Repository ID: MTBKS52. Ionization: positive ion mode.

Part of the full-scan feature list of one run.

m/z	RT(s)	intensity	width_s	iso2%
114.016	518	5.8e0	5	-
101.015	518	5.1e0	3	-
182.984	519	3.2e1	6	-
147.975	519	1.1e1	4	-
156.965	519	2.4e1	5	-
130.012	519	1.2e1	5	-
115.970	520	1.6e1	5	-
131.963	520	5.1e0	4	-
102.022	521	1.2e1	9	-
113.966	521	4.6e1	14	-
171.997	522	3.4e1	10	-
241.883	523	3.0e1	4	-
100.010	523	1.2e1	4	-
112.017	524	8.7e1	7	-
242.877	524	9.1e0	6	-
174.960	525	7.1e0	3	-
128.959	525	5.2e1	2	-
139.989	525	2.0e1	6	-
113.017	525	1.9e1	7	-
111.980	525	1.2e1	9	-
286.901	526	7.3e0	4	-
130.014	526	1.2e1	3	-
117.933	527	5.9e0	5	-
126.970	527	1.2e1	4	-
140.959	527	8.1e0	4	-
100.014	527	7.1e0	3	-
128.955	528	5.5e1	3	-
143.963	528	2.5e1	9	-
147.977	528	1.5e1	6	-
114.970	528	8.1e0	6	-
243.878	528	1.0e1	5	-
299.923	528	4.1e0	5	-
165.995	529	1.5e1	2	-
149.974	529	1.0e1	4	-
101.081	529	7.1e0	6	-
112.018	529	9.0e1	8	-
202.963	530	6.1e0	2	-
158.000	531	2.7e1	5	-
199.990	531	1.5e1	10	-
129.039	531	1.0e1	5	-
